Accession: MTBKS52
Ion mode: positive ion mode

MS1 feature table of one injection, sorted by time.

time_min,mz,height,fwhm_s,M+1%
2.16,186.961,2.4e1,10,-
2.16,128.955,4.1e1,21,-
2.18,202.959,1.0e1,4,-
2.19,568.140,3.5e1,5,29
2.22,130.012,1.0e1,5,-
2.25,145.933,1.1e1,5,-
2.26,160.076,1.4e1,5,-
2.29,113.967,5.0e1,13,-
2.29,166.088,1.2e1,4,-
2.31,158.010,2.0e1,3,-
2.31,539.144,1.1e1,5,-
2.33,117.937,1.3e1,4,-
2.34,115.967,1.2e1,5,-
2.34,162.029,1.1e1,3,-
2.34,130.013,9.1e0,6,-
2.35,139.033,2.0e1,3,-
2.37,179.054,2.0e1,5,-
2.38,158.008,2.6e1,13,-
2.39,217.157,2.7e1,3,-
2.40,145.930,1.2e1,5,-
2.43,328.201,3.3e1,2,-
2.44,305.124,3.5e1,3,-
2.50,116.076,1.7e1,4,-
2.51,286.188,1.2e1,3,-
2.52,189.958,2.1e1,3,-
2.52,219.018,1.1e1,3,-
2.54,128.955,4.2e1,19,-
2.54,112.017,9.1e0,5,-
2.55,107.053,1.2e1,4,-
2.55,131.052,4.3e1,3,-
2.55,103.059,2.0e1,3,-
2.57,117.942,1.2e1,5,-
2.59,179.074,2.0e1,3,-
2.60,137.064,2.2e1,3,-
2.60,434.168,4.4e1,6,-
2.60,158.011,2.3e1,4,-
2.60,344.089,1.6e1,3,-
2.60,130.014,1.5e1,4,-
2.60,110.021,1.2e1,3,-
2.62,368.106,3.6e1,2,-
2.64,117.941,1.1e1,5,-
2.65,384.122,5.2e1,3,-
2.65,158.006,2.0e1,4,-
2.66,155.029,2.0e1,3,-
2.67,128.955,4.8e1,26,-
2.68,111.986,1.2e1,6,-
2.71,186.960,2.4e1,5,-
2.72,308.103,4.8e1,4,-
2.72,186.965,2.2e1,8,-
2.72,111.021,1.8e1,12,-
2.72,112.959,1.1e1,7,-
2.73,281.153,1.4e1,4,-
2.78,331.001,2.8e1,3,-
2.78,260.164,2.4e1,3,-
2.78,231.967,1.3e1,3,-
2.79,404.154,5.2e1,7,31
2.79,111.026,2.8e1,8,-
2.80,110.018,1.1e1,4,-
2.81,115.971,1.2e1,13,-
2.82,112.965,1.1e1,5,-
2.83,114.975,1.4e1,12,-
2.86,259.050,3.6e1,3,-
2.86,132.103,1.3e1,3,-
2.88,189.129,2.5e1,4,-
2.88,158.006,2.3e1,9,-
2.88,145.938,1.4e1,6,-
2.88,145.934,1.6e1,9,-
2.89,288.193,1.0e1,3,-
2.91,115.967,1.2e1,5,-
2.93,350.070,2.6e1,3,-
2.93,111.023,2.3e1,9,-
2.93,135.106,3.6e1,3,-
2.93,335.121,2.2e1,3,-
2.93,114.970,1.1e1,3,-
2.98,110.022,1.0e1,9,-
2.98,235.071,1.2e1,4,-
2.99,130.971,4.9e1,54,-
2.99,115.965,1.2e1,6,-
2.99,229.161,1.2e1,5,-
2.99,130.011,1.1e1,6,-
3.00,111.989,1.2e1,8,-
3.04,298.103,2.2e1,4,-
3.08,158.009,2.8e1,16,-
3.09,156.978,9.1e0,11,-
3.09,231.178,2.9e1,3,-
3.10,128.953,3.2e1,7,-
3.10,115.974,1.0e1,5,-
3.11,145.932,1.1e1,6,-
3.12,229.156,2.6e1,3,-
3.16,700.166,1.3e1,3,-
3.18,261.156,1.1e1,3,-
3.20,146.063,2.0e1,3,-
3.20,209.102,1.6e1,3,-
3.20,112.964,1.1e1,5,-
3.20,192.073,2.2e1,2,-
3.20,190.084,1.7e1,3,-
3.20,145.939,1.3e1,5,-
3.23,406.146,3.4e1,4,-
3.24,111.983,1.5e1,6,-
3.26,186.959,3.1e1,4,-
3.31,102.013,9.4e0,7,-
3.31,112.017,1.2e1,4,-
3.32,277.126,1.3e1,3,-
3.33,130.972,5.3e1,26,-
3.33,145.930,9.1e0,3,-
3.34,265.159,2.6e1,3,-
3.34,114.975,1.3e1,10,-
3.35,757.226,3.1e1,3,-
3.36,186.963,3.3e1,10,-
3.37,128.954,3.8e1,9,-
3.37,730.175,2.3e1,3,-
3.37,581.163,1.4e1,3,-
3.39,158.009,3.2e1,5,-
3.39,110.017,1.1e1,4,-
3.39,114.093,9.8e0,4,-
3.40,156.972,1.1e1,6,-
3.41,141.963,4.1e1,25,-
3.42,259.126,1.4e1,5,-
3.42,145.934,1.0e1,3,-
3.42,111.988,1.2e1,6,-
3.45,115.968,1.0e1,10,-
3.46,130.014,1.4e1,12,-
3.47,693.084,2.4e1,3,-
3.48,145.934,1.4e1,4,-
3.48,110.022,1.1e1,10,-
3.48,139.993,1.0e1,3,-
3.51,158.006,2.6e1,5,-
3.53,159.974,9.1e0,6,-
3.53,117.935,9.1e0,6,-
3.55,334.041,3.4e1,3,-
3.55,171.997,1.1e1,4,-
3.56,743.220,2.0e1,2,-
3.57,163.099,1.1e1,4,-
3.57,112.964,9.1e0,3,-
3.58,111.987,1.3e1,3,-
3.58,102.016,1.1e1,12,-
3.60,607.610,4.3e1,3,-
3.60,1215.228,2.7e1,2,-
3.60,597.169,1.8e1,4,-
3.61,608.115,5.3e1,3,-
3.61,635.076,1.4e1,4,-
3.62,693.091,3.6e1,3,-
3.63,186.963,3.4e1,11,-
3.67,449.118,3.6e1,4,-
3.67,130.011,1.2e1,11,-
3.68,145.936,1.3e1,5,-
3.70,401.168,3.5e1,3,-
3.70,436.185,2.5e1,3,-
3.72,169.983,1.4e1,8,-
3.73,111.023,3.4e1,13,-
3.74,141.965,3.4e1,10,-
3.75,186.961,3.0e1,16,-
3.76,158.007,3.1e1,17,-
3.76,452.173,1.7e1,5,-
3.78,743.220,1.9e1,4,-
3.80,635.075,3.1e1,3,-
3.80,102.016,1.3e1,6,-
3.81,603.144,3.5e1,6,-
3.81,1216.227,1.2e1,5,-
3.81,605.123,1.0e1,4,-
3.81,579.135,4.5e1,4,-
3.81,614.162,2.5e1,4,-
3.81,634.575,2.2e1,4,-
3.81,604.137,1.5e1,4,-
3.83,727.205,3.2e1,4,-
3.83,110.024,9.1e0,9,-
3.84,141.963,3.2e1,8,-
3.84,111.986,1.9e1,10,-
3.84,114.973,1.2e1,3,-
3.85,634.560,1.1e1,5,-
3.86,608.112,5.0e1,6,-
3.86,1215.238,3.5e1,3,-
3.86,597.144,3.5e1,5,-
3.86,461.118,1.4e1,3,-
3.86,634.072,5.0e1,7,-
3.86,579.143,4.6e1,3,-
3.86,318.039,2.3e1,7,-
3.86,608.605,2.2e1,6,-
3.87,600.613,2.0e1,3,-
3.87,145.931,1.2e1,9,-
3.87,588.163,1.0e1,4,-
3.88,112.019,1.4e1,8,-
3.89,593.123,1.5e1,2,-
3.90,328.041,2.1e1,3,-
3.92,209.160,4.8e1,3,-
3.92,667.106,2.5e1,4,-
3.92,102.016,1.3e1,10,-
3.92,1274.239,4.6e1,3,69
3.92,450.118,2.5e1,2,-
3.92,635.144,1.8e1,4,-
3.92,130.015,1.2e1,6,-
3.92,115.964,9.1e0,4,-
3.94,609.151,3.8e1,4,-
3.95,110.018,1.1e1,6,-
3.97,757.232,4.1e1,4,-
3.97,114.974,1.1e1,7,-
3.97,727.226,2.5e1,3,-
3.98,422.169,3.8e1,4,-
3.98,640.278,1.9e1,3,-
3.99,169.982,1.2e1,9,-
4.01,435.981,3.5e1,4,-
4.01,158.010,2.4e1,7,-
4.01,353.066,2.1e1,4,-
4.01,582.165,1.6e1,3,-
4.02,353.061,2.7e1,4,-
4.02,592.226,1.0e1,4,-
4.02,159.969,9.1e0,5,-
4.03,652.809,3.4e1,4,102
4.03,660.807,1.5e1,3,-
4.06,587.147,2.9e1,2,-
4.06,619.081,2.8e1,2,-
4.08,956.141,2.0e1,3,-
4.08,115.972,1.0e1,5,-
4.09,787.243,4.3e1,3,43
4.09,158.008,2.3e1,7,-
4.09,304.174,1.2e1,2,-
4.10,145.943,1.0e1,4,-
4.12,431.106,2.9e1,3,-
4.12,143.964,1.4e1,5,-
4.13,169.053,1.5e1,3,-
4.13,159.977,1.0e1,6,-
4.13,375.134,1.1e1,2,-
4.14,581.151,1.3e1,4,-
4.15,619.085,5.0e1,4,29
4.15,901.144,1.0e1,3,-
4.15,635.108,9.1e0,4,-
4.16,664.080,3.7e1,4,-
4.16,330.555,3.1e1,4,32
4.16,445.117,1.8e1,3,-
4.17,593.127,2.7e1,3,61
4.17,592.624,2.0e1,4,-
4.17,666.093,9.1e0,3,-
4.18,659.115,1.4e1,4,-
4.20,141.964,3.4e1,49,-
4.22,757.236,2.1e1,3,-
4.22,634.244,1.6e1,4,-
4.22,169.981,1.3e1,3,-
4.23,112.018,1.4e1,12,-
4.23,177.058,1.4e1,3,-
4.24,186.961,3.5e1,5,-
4.24,145.930,1.1e1,2,-
4.24,171.999,1.1e1,7,-
4.25,612.171,1.1e1,4,-
4.26,111.985,1.7e1,2,-
4.27,237.197,3.8e1,4,-
4.27,593.160,1.1e1,8,-
4.28,449.114,3.0e1,4,-
4.28,595.769,1.8e1,5,-
4.28,172.004,1.1e1,6,-
4.29,1244.268,4.3e1,3,-
4.29,633.139,2.2e1,6,-
4.29,945.673,1.8e1,3,67
4.29,649.595,1.1e1,4,-
4.30,529.052,3.0e1,3,-
4.30,449.119,2.1e1,6,-
4.30,636.257,1.9e1,2,-
4.30,339.084,2.0e1,6,-
4.30,594.144,1.9e1,3,-
4.32,186.961,3.0e1,3,-
4.33,158.007,2.2e1,6,-
4.33,577.169,2.0e1,4,-
4.33,102.014,1.2e1,4,-
4.33,115.968,1.1e1,5,-
4.33,666.210,1.1e1,5,-
4.35,186.964,2.9e1,5,-
4.37,112.018,1.6e1,4,-
4.39,566.183,3.3e1,4,-
4.39,756.210,2.1e1,3,-
4.39,813.138,1.3e1,2,-
4.39,812.146,1.1e1,3,-
4.39,355.117,1.0e1,3,-
4.40,179.073,4.3e1,3,-
4.41,791.227,2.7e1,5,-
4.41,819.209,3.8e1,4,-
4.41,840.139,2.8e1,3,-
4.41,1464.292,1.5e1,3,-
4.41,612.159,9.5e0,2,-
4.42,1302.276,5.1e1,3,98
4.42,841.135,3.2e1,4,62
4.42,840.119,3.0e1,3,-
4.42,559.062,2.2e1,4,-
4.42,651.631,1.5e1,2,-
4.43,647.164,3.8e1,4,-
4.43,219.105,3.6e1,3,-
4.43,628.819,2.8e1,5,-
4.43,623.141,9.1e0,3,-
4.45,579.182,2.4e1,4,-
4.46,579.171,3.1e1,8,-
4.46,611.165,1.5e1,4,-
4.46,597.184,1.4e1,10,-
4.48,128.956,4.8e1,37,-
4.48,186.961,3.0e1,14,-
4.49,115.971,1.5e1,10,-
4.49,235.179,1.0e1,5,-
4.51,801.243,4.0e1,3,-
4.51,771.223,3.6e1,3,-
4.51,536.238,1.9e1,5,-
4.52,158.008,2.8e1,7,-
4.52,111.985,2.0e1,9,-
4.52,114.972,1.0e1,7,-
4.52,374.239,1.4e1,3,-
4.53,715.142,2.0e1,3,-
4.53,112.965,1.3e1,5,-
4.54,100.514,1.0e1,4,-
4.55,279.179,4.5e1,2,-
4.56,139.993,9.1e0,6,-
4.57,114.979,1.3e1,7,-
4.57,169.983,1.2e1,5,-
4.57,757.209,4.9e1,4,33
4.57,159.976,1.0e1,5,-
4.59,787.218,5.1e1,2,-
4.59,141.960,3.6e1,6,-
4.62,356.234,1.7e1,3,-
4.63,163.132,2.7e1,5,-
4.63,112.958,1.3e1,11,-
4.63,370.246,4.4e1,4,-
4.64,100.510,1.1e1,3,-
4.66,358.149,5.1e1,4,-
4.66,137.064,2.1e1,2,-
4.66,539.239,2.0e1,3,-
4.66,171.998,1.0e1,8,-
4.66,559.161,9.4e0,4,-
4.67,145.932,1.1e1,5,-
4.68,788.229,2.7e1,4,-
4.69,219.109,9.1e0,4,-
4.70,540.246,1.6e1,3,-
4.70,159.967,1.1e1,6,-
4.71,158.006,2.6e1,4,-
4.71,154.999,1.1e1,11,-
4.72,577.170,2.6e1,3,-
4.73,557.178,2.0e1,3,-
4.73,130.013,1.6e1,12,-
4.74,831.239,2.6e1,3,-
4.74,128.954,5.1e1,8,-
4.74,102.014,1.0e1,5,-
4.75,339.083,4.3e1,3,-
4.75,655.204,2.2e1,3,-
4.76,577.164,3.3e1,6,-
4.78,595.170,4.5e1,18,-
4.78,112.018,2.0e1,8,-
4.79,801.244,3.8e1,3,-
4.79,114.969,1.1e1,6,-
4.79,787.222,1.0e1,2,-
4.80,186.962,3.6e1,15,-
4.81,114.974,1.3e1,7,-
4.85,854.148,5.1e1,5,-
4.85,147.048,3.9e1,3,-
4.85,823.214,2.9e1,3,-
4.85,428.076,2.3e1,3,-
4.85,828.168,1.3e1,5,-
4.85,795.144,4.1e1,3,-
4.85,783.164,2.0e1,4,-
4.85,815.219,1.9e1,4,-
4.85,824.633,1.6e1,3,-
4.85,625.296,1.0e1,4,-
4.86,855.149,4.5e1,4,-
4.86,1596.345,2.1e1,3,-
4.86,799.182,2.0e1,3,-
4.86,195.069,1.6e1,3,-
4.86,155.001,1.0e1,5,-
4.86,764.211,9.1e0,3,-
4.87,648.078,3.3e1,5,61
4.87,827.138,2.3e1,4,-
4.87,1565.345,2.1e1,3,-
4.87,797.667,2.1e1,5,-
4.87,679.098,1.9e1,5,-
4.87,1542.445,1.9e1,3,-
4.87,786.202,1.7e1,3,-
4.87,812.675,1.7e1,4,-
4.88,1511.434,1.7e1,2,-
4.88,414.073,1.6e1,3,-
4.89,413.069,2.5e1,6,-
4.90,100.511,1.1e1,4,-
4.91,348.088,2.4e1,4,-
4.91,130.010,1.6e1,6,-
4.92,347.084,4.7e1,3,-
4.92,625.183,1.8e1,4,-
4.92,169.981,1.1e1,7,-
4.93,595.184,3.9e1,15,-
4.95,207.073,2.8e1,6,-
4.96,516.157,3.1e1,3,-
4.96,155.000,1.1e1,4,-
4.97,141.961,3.3e1,4,-
4.97,355.125,2.6e1,6,-
4.98,182.196,4.5e1,4,-
4.98,186.959,3.9e1,4,-
4.98,110.020,1.9e1,12,-
4.98,624.284,1.4e1,4,-
4.98,159.968,1.4e1,10,-
5.00,671.210,3.5e1,3,-
5.00,594.273,2.4e1,9,-
5.00,115.965,1.4e1,6,-
5.01,117.963,1.1e1,3,-
5.01,139.028,1.0e1,2,-
5.02,130.008,1.2e1,3,-
5.03,172.003,9.5e0,3,-
5.04,569.334,2.0e1,4,-
5.04,102.016,1.4e1,8,-
5.06,655.196,3.3e1,3,36
5.06,145.939,1.2e1,6,-
